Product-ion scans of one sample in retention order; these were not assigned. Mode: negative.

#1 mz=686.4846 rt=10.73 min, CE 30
#m/z|abundance
84.0293|88
90.8958|114
116.0436|104
142.0367|137
211.0564|1000
211.0753|143
239.8453|109
289.8077|106
302.8219|241
302.8382|130
476.7656|117
667.5721|109

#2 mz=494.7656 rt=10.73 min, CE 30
#m/z|abundance
82.9049|158
103.9434|137
122.9550|189
142.8534|156
162.9007|150
166.8680|152
211.0432|863
211.0576|1000
298.2172|149
302.8181|223
302.8372|336

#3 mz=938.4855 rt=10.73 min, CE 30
#m/z|abundance
144.9955|238
239.2302|231
265.8341|211
302.8263|1000
427.2029|239
553.1172|224
583.9283|258
701.9393|279

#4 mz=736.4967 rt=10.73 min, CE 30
#m/z|abundance
105.0109|107
139.8184|114
171.1097|100
302.8353|1000
361.0424|115
384.9122|114
461.5358|130
554.4662|111
554.9590|140
559.0361|119
611.8564|126
718.2542|226
718.3250|229

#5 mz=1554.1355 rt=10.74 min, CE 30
#m/z|abundance
114.7089|136
115.7127|124
118.9841|128
166.7506|131
168.0424|209
169.9830|144
204.9381|154
208.7799|158
273.9494|131
278.5695|143
302.8188|252
302.8393|404
326.6119|133
335.2368|156
364.2213|147
392.6314|138
442.1434|133
579.9340|139
644.5651|141
687.5426|990
688.5467|1000
702.7400|162
785.5481|148
832.3871|144
1020.1081|134
1173.8108|158
1233.2046|146
1403.7412|160

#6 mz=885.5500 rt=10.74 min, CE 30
#m/z|abundance
62.0898|410
98.8789|268
104.9144|258
105.0669|240
195.0631|238
213.9211|255
223.8524|306
263.1900|249
271.1234|283
302.8220|1000
302.8436|516
454.3217|291
481.1589|298
618.6245|266
697.7117|275
703.4089|473
752.3876|330
882.4304|269

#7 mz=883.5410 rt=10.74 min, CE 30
#m/z|abundance
90.8726|178
98.0739|202
112.0456|163
112.9845|1000
162.9635|189
235.1352|176
235.1494|190
254.9604|214
272.9764|174
284.2622|254
302.1868|199
302.8271|803
335.1431|206
365.2484|208
442.9006|204
551.7987|234
702.7029|300

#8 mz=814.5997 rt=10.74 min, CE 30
#m/z|abundance
60.9578|158
62.0539|288
112.9845|483
138.9331|163
199.0024|161
240.7335|181
264.8806|182
265.2180|252
267.2331|363
279.2327|1000
302.8241|502
302.8418|281
442.3100|162
450.7005|186
467.7570|186
556.5902|207

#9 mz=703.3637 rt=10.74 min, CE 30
#m/z|abundance
62.0142|104
144.0904|101
148.0911|97
207.9972|97
211.0141|1000
211.0301|127
222.1810|109
302.8342|290
326.1336|99
393.2170|116
419.2036|125
438.8447|99
445.1600|99
469.0140|108
646.8376|93

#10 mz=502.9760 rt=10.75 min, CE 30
#m/z|abundance
53.9255|117
54.9850|98
69.9649|111
108.0114|98
108.1125|112
113.0169|105
131.0385|98
154.0245|114
210.9865|166
210.9958|235
211.0095|1000
211.0213|219
302.8278|255
389.8455|125

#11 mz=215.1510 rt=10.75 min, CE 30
#m/z|abundance
54.3785|707
57.7703|780
59.5114|727
73.4510|763
83.4035|758
96.6178|803
96.6480|797
134.0271|744
135.4848|729
160.4922|1000

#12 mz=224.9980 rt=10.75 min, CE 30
#m/z|abundance
61.0527|160
62.0834|209
111.0053|1000
130.9917|332
181.0073|539
222.2390|181
224.9987|782

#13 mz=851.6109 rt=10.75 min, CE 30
#m/z|abundance
66.0909|51
78.1044|54
78.9577|56
119.9878|47
168.0424|137
214.9159|108
227.1456|53
229.1956|76
255.2328|1000
256.2360|568
283.2429|365
284.2467|286
327.2328|526
328.2360|349
350.9799|48
481.3127|95
655.0638|66

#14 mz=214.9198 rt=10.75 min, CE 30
#m/z|abundance
52.0408|716
62.0774|1000
114.9960|759
124.1616|698
126.8722|763
132.0439|807

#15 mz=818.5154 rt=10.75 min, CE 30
#m/z|abundance
62.0759|226
112.9846|565
166.8371|222
302.8312|1000
357.6715|256
383.1786|241
494.3812|255
551.6734|300
782.9667|262

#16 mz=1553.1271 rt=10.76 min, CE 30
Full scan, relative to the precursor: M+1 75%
#m/z|abundance
117.7949|65
125.7559|71
139.2019|69
144.4735|62
151.8838|67
168.0422|160
182.6955|68
200.3246|59
218.7193|61
302.8224|203
302.8435|115
473.6592|67
485.8731|67
560.9139|81
619.9584|69
687.5447|1000
701.4673|111
958.9861|70
1061.4453|90
1215.3428|76
1239.7437|77

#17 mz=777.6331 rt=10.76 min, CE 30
#m/z|abundance
64.0230|268
100.0595|304
112.9846|680
199.0021|304
202.8359|397
249.9386|398
302.8201|1000
302.8433|684
369.1609|341
528.8400|378
549.1331|427
701.6205|480
744.6787|347

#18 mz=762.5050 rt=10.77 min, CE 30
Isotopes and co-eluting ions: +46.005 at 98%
#m/z|abundance
53.8992|406
62.0574|392
78.0946|348
158.9334|375
169.0497|384
253.2162|494
255.2333|799
302.8400|1000
365.8031|400
665.8356|394
695.5257|445

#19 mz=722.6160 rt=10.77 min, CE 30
#m/z|abundance
62.0553|277
78.9579|263
168.0423|1000
302.8347|798
351.9809|210
369.4428|185
557.0711|259
722.6190|543

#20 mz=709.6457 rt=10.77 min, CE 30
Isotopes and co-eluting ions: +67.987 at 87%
#m/z|abundance
70.0168|370
114.9077|277
123.0980|273
302.8215|1000
302.8422|671
401.9348|350
406.8816|328
620.6949|336
704.0976|682

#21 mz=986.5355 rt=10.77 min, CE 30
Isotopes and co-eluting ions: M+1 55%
#m/z|abundance
74.9961|175
86.0894|185
112.9844|674
145.9918|220
224.9549|231
302.8299|1000
306.6778|252
413.7547|229
428.4805|217
444.0942|234
457.8171|220
701.3824|263
714.2460|241

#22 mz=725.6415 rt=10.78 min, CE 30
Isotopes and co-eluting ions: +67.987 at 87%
#m/z|abundance
52.8970|300
62.0577|262
129.8667|248
170.8722|249
215.0280|252
302.8141|298
302.8343|1000
377.0711|309
511.3934|314

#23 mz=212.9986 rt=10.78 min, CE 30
#m/z|abundance
62.0610|44
168.9886|1000

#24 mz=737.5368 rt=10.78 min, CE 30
#m/z|abundance
96.1220|400
198.1581|427
201.9973|463
224.1312|416
235.0092|443
246.1144|463
274.8477|466
288.7828|407
302.8380|1000
332.2581|483
377.2333|447
413.9479|550
434.4120|486
539.2810|475
622.3038|582

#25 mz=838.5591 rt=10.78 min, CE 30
#m/z|abundance
61.0896|251
61.9531|280
90.0712|236
134.8815|228
170.9083|233
202.7793|257
214.9258|1000
245.9732|266
302.8297|259
743.0861|277

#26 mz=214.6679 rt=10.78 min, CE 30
#m/z|abundance
68.0244|844
194.1559|1000
201.9950|885

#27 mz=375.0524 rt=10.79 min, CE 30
#m/z|abundance
57.9012|213
214.2458|1000
245.0848|245
302.8290|278
309.0408|286
365.1198|242

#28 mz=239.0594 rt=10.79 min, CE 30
#m/z|abundance
62.0733|205
109.9582|146
195.1384|231
223.0278|1000

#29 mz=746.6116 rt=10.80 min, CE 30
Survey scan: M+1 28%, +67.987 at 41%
#m/z|abundance
174.7859|460
215.0035|1000
215.0146|970
324.2956|481

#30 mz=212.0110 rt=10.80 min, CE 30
#m/z|abundance
71.0577|301
71.8926|283
87.1085|253
139.0195|316
160.9014|242
168.9887|1000
192.1347|323
199.8672|309

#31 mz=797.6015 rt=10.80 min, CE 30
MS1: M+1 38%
#m/z|abundance
68.9947|312
90.9365|123
112.9843|1000
159.8394|128
182.1880|123
245.9656|129
251.8713|145
282.8788|149
302.8322|263
369.1080|124
445.9573|145
581.3988|134

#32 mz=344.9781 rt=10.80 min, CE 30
#m/z|abundance
62.0906|380
66.0231|287
81.0870|305
85.0002|309
197.9897|384
280.9827|758
302.8196|1000
306.0200|368

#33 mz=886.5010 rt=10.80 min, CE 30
#m/z|abundance
112.9845|605
141.8412|327
271.0681|357
297.1832|405
302.8174|583
302.8398|1000
425.5204|325
702.6450|420

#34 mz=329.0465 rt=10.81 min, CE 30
#m/z|abundance
53.0581|352
53.8946|329
70.9984|336
77.0198|392
89.9276|386
143.9112|309
214.9836|1000
231.0116|478
312.7535|370

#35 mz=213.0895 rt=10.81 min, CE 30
#m/z|abundance
168.9885|1000

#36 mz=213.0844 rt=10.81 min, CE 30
#m/z|abundance
62.0719|57
168.9885|1000

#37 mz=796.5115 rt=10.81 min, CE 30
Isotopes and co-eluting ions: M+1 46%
#m/z|abundance
70.8985|370
185.7881|355
195.2083|289
204.0328|318
238.7595|290
302.8222|1000
378.0926|303
397.8962|329
597.2817|342

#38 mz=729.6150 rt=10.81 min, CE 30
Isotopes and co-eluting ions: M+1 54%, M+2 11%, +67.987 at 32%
#m/z|abundance
62.0785|317
153.1906|239
156.8398|277
216.9325|270
302.8381|1000
448.2972|277
458.2423|271
702.7902|426

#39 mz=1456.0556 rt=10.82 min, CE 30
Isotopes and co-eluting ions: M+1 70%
#m/z|abundance
213.9733|122
227.2011|903
255.2327|1000
268.7312|97
302.8369|291
702.1113|152
702.1761|115
1075.2993|121
1196.8645|133
1237.4888|128

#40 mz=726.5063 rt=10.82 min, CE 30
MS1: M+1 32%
#m/z|abundance
59.9582|263
62.0617|325
74.9720|211
74.9752|227
149.0224|270
151.0528|265
185.9393|266
195.0846|270
207.2446|265
267.2328|401
279.2327|752
297.8994|223
302.8351|1000
702.1447|282
718.6039|303

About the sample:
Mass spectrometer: Thermo Q Exactive HF-X Orbitrap
Method: data-dependent MS2, negative mode
Run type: pooled QC
This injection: chromatography: Reversed phase; Thermo Accucore C30 (150 x 2.1mm,2.6um); material: Hep3B Cells
Dataset: Hep3B PNPLA3 wild type and PNPLA3(I148M) lipidomics
